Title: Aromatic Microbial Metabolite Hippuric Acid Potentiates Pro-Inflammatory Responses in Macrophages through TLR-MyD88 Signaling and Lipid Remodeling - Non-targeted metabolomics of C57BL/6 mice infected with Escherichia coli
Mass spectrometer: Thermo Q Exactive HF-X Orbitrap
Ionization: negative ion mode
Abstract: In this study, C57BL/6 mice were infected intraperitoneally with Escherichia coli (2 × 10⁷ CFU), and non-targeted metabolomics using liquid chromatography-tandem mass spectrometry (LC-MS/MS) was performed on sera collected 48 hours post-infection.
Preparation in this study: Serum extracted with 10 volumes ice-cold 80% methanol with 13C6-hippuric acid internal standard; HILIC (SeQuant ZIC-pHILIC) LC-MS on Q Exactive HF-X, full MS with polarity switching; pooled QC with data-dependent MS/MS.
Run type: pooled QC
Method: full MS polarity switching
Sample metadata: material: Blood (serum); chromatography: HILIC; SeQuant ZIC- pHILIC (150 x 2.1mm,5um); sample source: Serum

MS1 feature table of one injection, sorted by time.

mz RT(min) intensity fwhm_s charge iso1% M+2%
78.9591 13.43 1.6e6 12 - - -
539.1688 13.43 5.7e5 10 3 63 -
174.9753 13.43 2.3e5 26 - - -
145.0982 13.54 2.9e6 7 1 6 -
157.1233 13.54 1.6e6 9 - - -
96.9697 13.54 1.4e6 31 - - -
86.9747 13.56 2.3e6 8 1 2 -
234.9236 13.58 2.8e6 104 - - -
343.0318 13.58 2.8e5 15 1 18 17
252.9342 13.60 9.4e5 235 - - -
343.0443 13.60 2.7e5 15 - - -
87.0451 13.62 8.1e5 6 - - -
91.0221 13.64 2.0e6 20 - - -
143.1077 13.66 1.7e6 21 - - -
87.0451 13.67 8.1e5 8 - - -
174.9524 13.67 7.6e5 60 - - -
174.9381 13.67 2.4e5 33 - - -
96.9697 13.71 1.3e6 12 - - -
101.0608 13.71 1.2e6 23 - - -
89.0244 13.71 6.6e5 9 - - -
76.9701 13.71 3.9e5 145 - - -
138.0196 13.73 2.8e6 5 - - -
86.9747 13.73 2.3e6 24 - - -
94.9903 13.73 6.9e5 9 - - -
174.9531 13.75 9.0e5 26 - - -
93.0346 13.79 3.3e6 49 - - -
214.9368 13.79 1.8e6 29 - - -
196.9387 13.79 1.5e6 31 - - -
174.9611 13.79 7.3e5 52 - - -
84.0091 13.81 4.1e6 12 - - -
138.0197 13.82 2.8e6 6 - - -
121.0295 13.82 1.4e6 23 - - -
173.1045 13.82 7.5e5 5 - - -
174.9620 13.84 5.9e5 8 - - -
91.0221 13.86 2.1e6 10 - - -
394.8849 13.86 2.3e5 92 - - -
80.9651 13.86 2.0e5 6 - - -
138.0197 13.88 2.8e6 9 - - -
116.9285 13.88 2.4e6 18 - - -
174.9380 13.88 2.2e5 45 - - -
117.9286 13.90 2.5e5 128 - - -
219.1755 13.92 3.4e6 6 - - -
196.9387 13.92 1.5e6 7 - - -
91.0221 13.94 2.1e6 10 - - -
157.1234 13.94 1.7e6 8 - - -
96.9697 13.94 1.3e6 11 - - -
101.0608 13.94 1.3e6 26 - - -
87.0451 13.94 8.4e5 27 - - -
166.0543 13.98 8.5e5 46 - - -
157.1234 13.99 1.6e6 7 - - -
525.0329 13.99 5.9e5 17 1 10 -
371.0505 13.99 2.1e5 16 - - -
219.1755 14.01 3.1e6 16 - - -
138.0197 14.01 2.9e6 18 - - -
131.0826 14.01 1.6e6 9 1 4 -
183.1127 14.01 1.0e6 9 - - -
96.9697 14.03 1.3e6 14 - - -
116.9285 14.05 2.0e6 5 - - -
700.9979 14.07 4.4e5 17 1 16 -
234.9236 14.13 2.2e6 41 - - -
86.9747 14.22 2.3e6 28 - - -
196.9387 14.22 1.6e6 17 - - -
157.1234 14.22 1.5e6 10 - - -
78.9591 14.22 1.4e6 12 - - -
121.0295 14.22 1.3e6 10 - - -
174.9524 14.22 7.3e5 24 - - -
174.9753 14.22 2.3e5 29 - - -
219.1756 14.26 3.1e6 10 - - -
91.0221 14.26 2.1e6 19 - - -
194.9059 14.26 1.9e6 55 - - -
276.8804 14.26 3.7e5 124 - - -
117.9286 14.26 2.5e5 76 - - -
143.1077 14.28 1.5e6 5 - - -
166.0543 14.28 8.3e5 16 - - -
116.9285 14.30 2.3e6 16 - - -
392.8773 14.33 2.5e6 127 - - -
143.1077 14.33 1.6e6 14 - - -
101.0608 14.33 1.2e6 18 - - -
116.9285 14.35 2.3e6 3 - - -
196.8949 14.37 4.4e5 126 - - -
174.9525 14.39 6.8e5 28 - - -
116.9285 14.41 2.2e6 15 - - -
214.9368 14.41 1.7e6 35 - - -
96.9697 14.43 1.3e6 22 - - -
219.1755 14.45 3.1e6 12 - - -
93.0346 14.45 3.1e6 26 - - -
157.1234 14.45 1.5e6 9 - - -
87.0451 14.45 8.9e5 12 - - -
140.9612 14.45 7.0e5 15 - - -
96.9601 14.50 3.9e5 92 - - -
86.9747 14.52 2.2e6 9 - - -
91.0221 14.54 2.1e6 37 - - -
194.9059 14.54 1.9e6 12 - - -
143.1077 14.54 1.7e6 15 - - -
178.8843 14.54 2.1e5 102 - - -
101.0608 14.60 1.0e6 6 - - -
174.9755 14.60 2.4e5 19 - - -
78.9591 14.62 1.5e6 24 - - -
176.9608 14.62 1.0e6 25 - - -
174.9525 14.62 6.9e5 29 - - -
174.9528 14.62 6.8e5 25 - - -
174.9374 14.62 2.2e5 23 - - -
196.9387 14.64 1.6e6 12 - - -
157.1234 14.65 1.5e6 15 - - -
115.0764 14.65 1.3e6 12 - - -
138.0197 14.67 2.9e6 10 - - -
86.9747 14.67 2.2e6 8 - - -
191.0198 14.71 4.1e6 9 - - -
101.0608 14.71 1.1e6 22 - - -
194.9059 14.73 2.0e6 14 - - -
275.8821 14.73 1.4e6 125 - - -
352.8595 14.73 4.7e5 98 - - -
84.0091 14.75 4.2e6 16 - - -
272.9243 14.75 8.7e5 96 - - -
272.8878 14.75 7.2e5 100 - - -
334.8490 14.75 5.8e5 100 - - -
80.9652 14.75 2.1e5 82 - - -
116.9285 14.77 2.3e6 12 - - -
78.9591 14.77 1.4e6 10 - - -
138.0197 14.81 2.7e6 9 - - -
407.8384 14.81 2.3e5 102 - - -
86.9747 14.82 2.0e6 16 - - -
214.9368 14.82 1.7e6 15 - - -
143.1077 14.82 1.6e6 9 - - -
174.9623 14.82 4.5e5 14 - - -
234.9236 14.84 2.2e6 25 - - -
196.9387 14.84 1.6e6 12 - - -
176.9608 14.84 9.6e5 25 - - -
312.9011 14.84 2.4e5 90 - - -
276.8862 14.86 2.4e5 98 - - -
84.0091 14.88 4.0e6 11 - - -
93.0346 14.90 3.1e6 12 - - -
116.9285 14.94 2.4e6 12 - - -
96.9697 14.94 1.2e6 17 - - -
174.9523 14.94 6.9e5 40 - - -
726.7954 14.99 9.6e5 90 - - -
434.8333 14.99 2.1e5 92 - - -
143.1077 15.01 1.6e6 9 - - -
330.9116 15.01 3.2e5 76 - - -
191.0198 15.03 4.2e6 6 - - -
78.9591 15.03 1.4e6 61 - - -
138.0196 15.07 2.7e6 11 - - -
101.0608 15.07 1.1e6 12 - - -
86.9747 15.09 1.9e6 6 - - -
256.8716 15.09 6.2e5 102 - - -
157.1233 15.11 1.5e6 14 - - -
166.0543 15.11 8.8e5 71 - - -
174.9379 15.11 2.0e5 31 - - -
196.9387 15.15 1.7e6 18 - - -
143.1077 15.15 1.7e6 8 - - -
219.1755 15.16 3.0e6 15 - - -
101.0609 15.18 1.2e6 8 - - -
87.0451 15.18 8.6e5 27 - - -
101.0608 15.22 1.2e6 11 - - -
93.0346 15.30 3.3e6 47 - - -
138.0196 15.30 2.9e6 15 - - -
143.1077 15.30 1.8e6 12 - - -
101.0608 15.32 1.2e6 3 - - -
87.0451 15.32 8.9e5 24 1 7 -
86.9747 15.34 2.1e6 17 - - -
219.1755 15.37 3.3e6 22 - - -
91.0221 15.37 2.2e6 26 - - -
116.9286 15.37 2.1e6 12 - - -
121.0295 15.37 1.3e6 77 - - -
101.0608 15.37 1.3e6 10 - - -
96.9697 15.37 1.2e6 23 - - -
214.9368 15.39 1.7e6 22 - - -
374.8789 15.41 6.4e5 265 - - -
174.9521 15.41 5.8e5 17 - - -
216.9254 15.43 4.8e5 226 - - -
143.1077 15.45 1.9e6 27 - - -
212.9127 15.45 2.1e5 122 - - -
90.9714 15.52 2.4e5 276 - - -
84.0091 15.54 3.9e6 7 - - -
176.9608 15.54 9.9e5 33 - - -
174.9612 15.54 6.6e5 78 - - -
91.0221 15.56 2.1e6 19 - - -
115.0764 15.56 1.3e6 116 - - -
550.8433 15.56 2.2e5 45 - - -
138.0197 15.58 2.8e6 19 - - -
86.9747 15.58 2.1e6 15 - - -
214.9368 15.58 1.7e6 16 - - -
101.0608 15.58 1.3e6 7 - - -
89.0244 15.58 6.6e5 60 - - -
166.0543 15.60 8.3e5 26 - - -
74.9938 15.60 3.0e5 176 - - -
234.9360 15.62 7.1e5 246 - - -
84.0091 15.64 3.8e6 24 - - -
96.9697 15.64 1.2e6 26 - - -
414.8592 15.66 2.7e5 95 - - -
572.8128 15.66 2.4e5 100 - - -
570.8366 15.66 2.3e5 96 - - -
86.9747 15.68 2.0e6 16 - - -
548.8673 15.68 1.3e6 100 - - -
171.1391 15.68 6.6e5 231 - - -
174.9526 15.68 6.4e5 25 - - -
394.8726 15.68 4.5e5 67 - - -
372.9028 15.69 2.2e6 65 1 2 -
94.9930 15.69 2.5e5 20 - - -
234.9236 15.71 2.3e6 40 - - -
